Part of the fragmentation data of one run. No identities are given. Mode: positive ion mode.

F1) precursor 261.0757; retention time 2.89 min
# Major (over 33%)
71.013	133.065	233.080
# Moderate (8 to 33%)
131.085
# Minor (up to 8%)
117.070	131.049	145.065	159.080	161.059	162.067	187.075	234.084	261.075

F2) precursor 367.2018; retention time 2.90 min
# Major (over 33%)
174.091
# Moderate (8 to 33%)
194.117	206.117	367.203
# Minor (up to 8%)
162.091	175.094	192.102	338.175

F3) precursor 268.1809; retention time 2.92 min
# Major (over 33%)
74.097	195.091
# Moderate (8 to 33%)
175.123	268.180
# Minor (up to 8%)
196.095

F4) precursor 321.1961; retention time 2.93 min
# Major (over 33%)
236.143	263.154
# Moderate (8 to 33%)
208.112	222.127	234.128	248.130	264.157	321.196
# Minor (up to 8%)
100.076	237.146

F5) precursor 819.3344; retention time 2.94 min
# Major (over 33%)
220.097	411.191
# Moderate (8 to 33%)
397.176	412.195	429.202
# Minor (up to 8%)
58.066	178.086	210.112	221.100	222.112	224.128	257.128	261.123	325.118	379.164	398.178	430.204

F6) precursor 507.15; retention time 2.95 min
# Major (over 33%)
345.096
# Moderate (8 to 33%)
114.091	346.100
# Minor (up to 8%)
228.160	284.067	299.055

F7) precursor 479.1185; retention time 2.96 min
# Major (over 33%)
151.039	167.034
# Moderate (8 to 33%)
114.091	165.054
# Minor (up to 8%)
141.054	152.042

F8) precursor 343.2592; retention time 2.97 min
# Major (over 33%)
114.091
# Moderate (8 to 33%)
98.097	132.102	181.049	228.159
# Minor (up to 8%)
115.095	211.180	227.175	245.185

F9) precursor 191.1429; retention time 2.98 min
# Major (over 33%)
109.101	131.085	133.101	135.080	173.132	191.143
# Moderate (8 to 33%)
69.070	71.050	79.054	81.070	93.070	95.049	95.086	105.070	105.963	107.086	109.065	121.101	123.080	135.117	145.101	147.117	149.096	149.132	163.075	163.112
# Minor (up to 8%)
67.055	91.054	97.065	117.070	119.086	121.065	122.104	150.951	158.109	173.096

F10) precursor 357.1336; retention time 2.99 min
# Major (over 33%)
81.034	357.133
# Moderate (8 to 33%)
93.034	95.013	95.050	121.028	121.065	133.065	145.065	145.101	159.080	173.096	181.101	183.116	197.096	199.112	209.096	211.111	223.111	237.127	243.101	247.112	249.127	265.122	267.138	282.125	283.132	293.117	295.132	311.128	339.123
# Minor (up to 8%)
69.034	137.060	147.081	183.080	267.102

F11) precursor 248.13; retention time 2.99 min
# Major (over 33%)
224.984	248.126
# Moderate (8 to 33%)
242.995
# Minor (up to 8%)
56.965	81.034	81.070	91.054	105.070	107.086	119.086	121.028	131.085	133.101	137.060	143.086	159.081	196.989	206.973	220.088	225.987	227.023	232.099	234.104	238.964	243.998

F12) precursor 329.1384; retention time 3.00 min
# Major (over 33%)
81.034	145.065	159.080	183.117	199.112	311.127	329.136
# Moderate (8 to 33%)
55.019	73.029	93.070	95.050	105.070	107.050	119.086	121.065	131.086	143.085	145.101	147.080	155.085	157.101	171.080	171.116	173.096	181.101	185.096	195.117	197.096	200.119	201.127	209.132	211.111	223.111	237.127	265.123	283.133

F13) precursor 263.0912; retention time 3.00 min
# Major (over 33%)
107.086	135.080	263.091
# Moderate (8 to 33%)
71.013	91.055	93.070	95.050	105.070	109.102	117.070	119.086	121.065	133.101	137.096	143.086	145.101	147.080	149.096	161.096	171.080	189.091	217.086
# Minor (up to 8%)
69.034	79.055	81.070	95.086	109.065	121.101	131.086	136.084	151.111	165.054	165.091	179.107	207.102	246.115

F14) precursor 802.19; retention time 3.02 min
# Major (over 33%)
151.039	153.018
# Moderate (8 to 33%)
154.022	275.092
# Minor (up to 8%)
109.029	152.042	175.037	247.096

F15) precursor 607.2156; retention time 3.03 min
# Major (over 33%)
394.139	397.126	412.149
# Moderate (8 to 33%)
114.092	363.120	379.114	381.132	382.139	383.146	411.143	413.153
# Minor (up to 8%)
153.018	176.044	187.036	201.052	364.126	367.115	393.130	395.144	398.127

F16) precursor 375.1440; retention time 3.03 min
# Major (over 33%)
81.034
# Moderate (8 to 33%)
95.049	105.070	107.086	135.080	145.101	173.096	263.091
# Minor (up to 8%)
67.055	93.070	111.044	119.086	121.028	121.065	121.101	131.086	133.065	133.101	143.085	145.065	147.080	159.080	161.096	163.112	189.091	191.106	207.101	235.096	329.139

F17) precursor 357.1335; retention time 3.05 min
# Major (over 33%)
81.034	137.060	357.133
# Moderate (8 to 33%)
55.018	93.034	95.013	95.050	105.070	107.049	114.092	121.028	121.065	133.065	145.064	159.080	161.060	165.055	197.096	211.113	237.127	247.111	261.091	265.123	267.137	282.125	283.131	293.116	311.127	339.123
# Minor (up to 8%)
91.055	147.080	175.075	183.081	209.096	249.126	297.111

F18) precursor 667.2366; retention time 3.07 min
# Major (over 33%)
440.143
# Moderate (8 to 33%)
205.046	425.121
# Minor (up to 8%)
114.092	137.060	203.068	219.062	441.147	565.968	651.613

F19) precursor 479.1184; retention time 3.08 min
# Major (over 33%)
151.039	167.034
# Moderate (8 to 33%)
65.057	114.091	165.054
# Minor (up to 8%)
137.059	152.042	153.018

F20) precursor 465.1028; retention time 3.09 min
# Major (over 33%)
151.039
# Moderate (8 to 33%)
114.091	153.018
# Minor (up to 8%)
152.042

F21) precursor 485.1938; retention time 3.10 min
# Major (over 33%)
114.091	317.083	485.189
# Moderate (8 to 33%)
66.016
# Minor (up to 8%)
66.013	72.079	115.095	209.165	305.210	367.866	378.269	379.123	463.114

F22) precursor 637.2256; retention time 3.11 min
# Major (over 33%)
64.065	425.120	440.143
# Moderate (8 to 33%)
114.091	410.133	441.146	637.224
# Minor (up to 8%)
63.032	252.310

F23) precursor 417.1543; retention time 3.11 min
# Major (over 33%)
167.070	181.049
# Moderate (8 to 33%)
131.049	163.075	173.059	191.070
# Minor (up to 8%)
107.049	114.091	168.074	182.053	233.080	235.096

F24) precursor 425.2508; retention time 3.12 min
# Major (over 33%)
425.250
# Moderate (8 to 33%)
114.091
# Minor (up to 8%)
109.895	126.953	356.671

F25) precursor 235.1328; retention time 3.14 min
# Major (over 33%)
123.044
# Moderate (8 to 33%)
81.070	85.065	93.070	95.086	107.086	119.085	133.101	147.080	161.132
# Minor (up to 8%)
55.018	55.055	67.055	79.055	91.054	95.050	97.029	105.070	109.065	109.101	111.044	121.065	121.101	124.047	131.085	135.080	137.059	143.086	147.116	161.096	171.116	175.076	175.112	189.128	189.164	217.159

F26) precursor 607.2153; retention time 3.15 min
# Major (over 33%)
410.133
# Moderate (8 to 33%)
395.109	411.136	607.214
# Minor (up to 8%)
114.091

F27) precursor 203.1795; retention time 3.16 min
# Major (over 33%)
95.086	109.101	119.086	133.101	147.117	161.132	203.179
# Moderate (8 to 33%)
69.070	81.070	84.960	105.070	107.086	121.101	123.117	175.148
# Minor (up to 8%)
55.055	65.035	67.055	83.086	91.055	93.070	110.105	120.089	134.104	135.116	145.101	148.120	157.101	159.116	160.123	180.984

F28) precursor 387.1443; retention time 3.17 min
# Major (over 33%)
137.060
# Moderate (8 to 33%)
131.049	151.039	167.070	181.049	191.070
# Minor (up to 8%)
83.086	138.063	143.049	163.075	173.059

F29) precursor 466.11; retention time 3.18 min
# Major (over 33%)
151.039
# Moderate (8 to 33%)
152.042	153.018
# Minor (up to 8%)
154.021

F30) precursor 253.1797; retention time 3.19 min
# Major (over 33%)
99.044
# Moderate (8 to 33%)
71.050	95.049	119.086	159.117
# Minor (up to 8%)
81.070	100.048	121.101	123.117	177.127

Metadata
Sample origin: Euphorbiaceae
Acquired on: Q-Exactive Plus
Preparation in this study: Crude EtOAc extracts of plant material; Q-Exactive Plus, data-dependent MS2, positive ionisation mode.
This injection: material: plant crude extract; extract: ethyl acetate; method: Q-Exactive Plus, ddMS2, positive mode; setting: New Caledonia
Title: New Caledonian Euphorbiaceae part1
Keywords: euphorbiaceae, new-caledonia
